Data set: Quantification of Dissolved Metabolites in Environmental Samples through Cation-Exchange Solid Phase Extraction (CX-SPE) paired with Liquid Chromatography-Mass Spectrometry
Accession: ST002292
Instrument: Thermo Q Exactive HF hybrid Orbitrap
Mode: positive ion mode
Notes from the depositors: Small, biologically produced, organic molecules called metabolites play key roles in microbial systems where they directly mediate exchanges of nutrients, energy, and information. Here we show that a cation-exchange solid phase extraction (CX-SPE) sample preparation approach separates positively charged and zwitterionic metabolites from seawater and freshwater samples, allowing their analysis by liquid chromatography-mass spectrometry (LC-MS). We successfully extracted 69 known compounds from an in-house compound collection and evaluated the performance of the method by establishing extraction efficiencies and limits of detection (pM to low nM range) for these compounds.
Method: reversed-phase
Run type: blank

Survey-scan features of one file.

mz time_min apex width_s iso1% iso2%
224.165 5.29 1.9e5 25 - -
147.062 5.29 1.2e5 6 - -
252.091 5.29 9.7e4 6 - -
202.144 5.29 1.2e5 3 - -
184.133 5.30 3.3e5 4 11 -
238.180 5.30 1.8e5 5 16 -
233.157 5.30 3.9e5 5 12 -
156.060 5.32 3.0e5 3 - -
316.155 5.32 1.0e5 40 - -
159.081 5.33 1.3e5 6 - -
351.109 5.33 8.3e4 3 - -
248.165 5.34 3.4e5 11 18 -
211.097 5.34 3.3e5 3 13 -
105.034 5.34 1.7e5 3 - -
165.091 5.34 3.3e5 4 - -
209.117 5.34 2.8e5 12 - -
256.154 5.34 1.8e5 3 - -
238.053 5.34 9.4e4 3 - -
350.082 5.35 3.3e5 3 21 -
201.112 5.35 8.2e4 3 - -
344.095 5.35 1.5e5 3 - -
194.975 5.35 1.2e5 342 - -
245.067 5.35 1.2e5 3 28 -
265.144 5.35 1.1e5 3 - -
177.055 5.36 5.1e5 3 9 -
206.118 5.36 1.5e5 18 - -
188.563 5.36 3.9e5 17 - -
102.533 5.36 2.5e5 66 - -
157.122 5.36 2.1e5 3 - -
139.112 5.36 1.9e5 4 - -
228.102 5.36 1.2e5 3 - -
181.122 5.37 1.2e5 5 - -
152.098 5.37 8.2e4 3 - -
221.117 5.38 1.2e5 5 - -
260.128 5.38 9.7e4 6 - -
276.160 5.39 8.9e4 5 - -
391.285 5.40 3.7e5 1 25 -
447.347 5.40 1.6e5 2 - -
123.097 5.40 1.2e5 3 - -
192.976 5.41 1.8e5 266 - -
